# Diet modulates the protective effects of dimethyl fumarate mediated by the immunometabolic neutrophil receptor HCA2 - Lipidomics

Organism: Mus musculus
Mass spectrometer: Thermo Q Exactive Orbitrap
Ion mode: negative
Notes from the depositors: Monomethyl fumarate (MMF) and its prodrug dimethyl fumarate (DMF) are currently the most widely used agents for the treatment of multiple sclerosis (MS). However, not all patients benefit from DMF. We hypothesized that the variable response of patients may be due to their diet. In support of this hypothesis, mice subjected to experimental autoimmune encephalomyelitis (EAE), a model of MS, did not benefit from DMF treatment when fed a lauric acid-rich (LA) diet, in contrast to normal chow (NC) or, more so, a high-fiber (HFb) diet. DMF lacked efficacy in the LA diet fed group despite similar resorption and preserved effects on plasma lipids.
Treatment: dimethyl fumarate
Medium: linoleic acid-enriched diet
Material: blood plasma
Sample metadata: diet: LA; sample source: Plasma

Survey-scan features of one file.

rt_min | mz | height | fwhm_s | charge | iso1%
4.14 | 684.272 | 1.5e5 | 6 | - | -
4.14 | 1208.637 | 1.5e5 | 4 | - | -
4.14 | 1275.621 | 1.5e5 | 4 | - | -
4.14 | 1222.661 | 1.4e5 | 4 | - | -
4.14 | 1500.648 | 1.1e5 | 4 | - | -
4.14 | 730.353 | 1.0e5 | 6 | - | -
4.14 | 538.269 | 9.2e4 | 6 | - | -
4.14 | 1340.716 | 8.9e4 | 4 | - | -
4.14 | 565.288 | 6.9e4 | 6 | - | -
4.14 | 1310.701 | 6.2e4 | 6 | - | -
4.17 | 840.312 | 3.4e5 | 11 | 1 | 36
4.17 | 908.300 | 2.2e5 | 9 | - | -
4.17 | 884.339 | 8.8e4 | 9 | 1 | 39
4.17 | 762.297 | 8.2e4 | 6 | - | -
4.17 | 752.260 | 7.9e4 | 6 | - | -
4.17 | 830.284 | 6.4e4 | 6 | - | -
4.17 | 395.316 | 6.2e4 | 6 | - | -
4.17 | 1088.302 | 5.1e4 | 11 | - | -
4.17 | 721.326 | 5.0e4 | 8 | - | -
4.17 | 774.331 | 4.9e4 | 6 | - | -
4.17 | 574.312 | 4.8e4 | 6 | - | -
4.17 | 798.340 | 4.5e4 | 6 | - | -
4.20 | 825.108 | 4.1e5 | 9 | 1 | 40
4.20 | 976.288 | 1.7e5 | 9 | 1 | 37
4.20 | 1044.276 | 1.1e5 | 9 | 1 | 36
4.20 | 797.113 | 8.4e4 | 8 | - | -
4.20 | 952.328 | 7.5e4 | 8 | 1 | 60
4.20 | 1112.262 | 5.5e4 | 8 | - | -
4.20 | 1058.292 | 4.6e4 | 18 | - | -
4.20 | 1034.247 | 4.4e4 | 6 | - | -
4.20 | 1126.277 | 3.8e4 | 8 | - | -
4.20 | 269.088 | 3.5e4 | 18 | - | -
4.22 | 1013.603 | 1.1e5 | 8 | - | -
4.22 | 1205.667 | 9.4e4 | 8 | 1 | 65
4.22 | 620.394 | 9.4e4 | 9 | 1 | 33
4.22 | 560.373 | 9.0e4 | 9 | - | -
4.22 | 898.272 | 5.6e4 | 6 | - | -
4.22 | 421.333 | 5.3e4 | 23 | - | -
4.22 | 815.079 | 4.7e4 | 8 | - | -
4.22 | 842.099 | 4.6e4 | 8 | - | -
4.22 | 1059.610 | 4.0e4 | 8 | - | -
4.25 | 398.234 | 1.6e5 | 8 | 1 | 24
4.25 | 655.161 | 8.2e4 | 8 | 1 | 62
4.25 | 441.203 | 4.8e4 | 9 | - | -
4.25 | 681.298 | 4.1e4 | 5 | - | -
4.28 | 605.240 | 5.9e5 | 10 | 1 | 39
4.28 | 627.222 | 3.1e5 | 10 | 1 | 39
4.28 | 649.204 | 2.4e5 | 10 | 1 | 30
4.28 | 396.218 | 1.6e5 | 9 | 1 | 23
4.28 | 673.228 | 1.3e5 | 8 | 1 | 41
4.28 | 1106.623 | 8.4e4 | 6 | 1 | 58
4.28 | 1128.604 | 7.7e4 | 6 | 1 | 61
4.28 | 741.215 | 7.0e4 | 10 | - | -
4.28 | 1167.523 | 6.7e4 | 6 | 1 | 81
4.28 | 972.226 | 4.7e4 | 6 | 1 | 61
4.28 | 1196.592 | 4.5e4 | 6 | - | -
4.28 | 739.173 | 4.1e4 | 6 | 1 | 66
4.28 | 1286.687 | 3.5e4 | 8 | 1 | 84
4.30 | 859.539 | 2.0e5 | 8 | 1 | 57
4.30 | 329.249 | 8.4e4 | 8 | - | -
4.30 | 697.479 | 7.8e4 | 8 | 1 | 42
4.30 | 492.347 | 6.7e4 | 10 | - | -
4.30 | 671.186 | 6.6e4 | 10 | 1 | 47
4.30 | 552.368 | 6.2e4 | 10 | 1 | 29
4.30 | 637.458 | 4.5e4 | 8 | - | -
4.30 | 717.191 | 3.8e4 | 6 | - | -
4.33 | 522.323 | 1.9e5 | 9 | 1 | 29
4.33 | 997.609 | 5.4e4 | 9 | - | -
4.33 | 419.316 | 5.3e4 | 25 | 1 | 34
4.33 | 375.327 | 4.2e4 | 20 | - | -
4.33 | 873.519 | 4.2e4 | 9 | 1 | 51
4.35 | 491.324 | 2.4e5 | 15 | 1 | 32
4.35 | 535.350 | 2.1e5 | 15 | 1 | 29
4.35 | 724.485 | 1.1e5 | 9 | 1 | 46
4.35 | 854.330 | 7.7e4 | 14 | - | -
4.35 | 507.349 | 5.5e4 | 9 | - | -
4.35 | 1312.706 | 5.1e4 | 12 | 1 | 69
4.35 | 325.275 | 4.9e4 | 15 | - | -
4.39 | 464.316 | 8.1e5 | 9 | 1 | 26
4.39 | 494.363 | 7.2e5 | 11 | 1 | 27
4.39 | 554.384 | 6.2e5 | 11 | 1 | 30
4.39 | 481.300 | 5.2e5 | 11 | 1 | 29
4.39 | 463.290 | 4.8e5 | 9 | 1 | 25
4.39 | 718.355 | 1.4e5 | 12 | 1 | 33
4.39 | 584.385 | 1.1e5 | 11 | 1 | 10
4.39 | 786.342 | 9.4e4 | 22 | 1 | 41
4.39 | 810.524 | 8.1e4 | 9 | 1 | 44
4.39 | 622.372 | 7.6e4 | 11 | 1 | 38
4.39 | 922.319 | 6.8e4 | 12 | - | -
4.39 | 397.333 | 6.5e4 | 18 | - | -
4.39 | 990.305 | 5.5e4 | 20 | 1 | 47
4.39 | 690.360 | 5.3e4 | 12 | - | -
4.39 | 626.405 | 3.8e4 | 9 | 1 | 40
4.39 | 531.277 | 3.8e4 | 9 | - | -
4.39 | 549.289 | 3.5e4 | 9 | - | -
4.39 | 971.104 | 3.5e4 | 8 | 1 | 55
4.42 | 981.133 | 1.2e5 | 9 | 1 | 60
4.42 | 646.411 | 9.5e4 | 11 | 1 | 40
4.42 | 313.079 | 6.1e4 | 9 | - | -
4.42 | 781.191 | 5.9e4 | 7 | 1 | 69
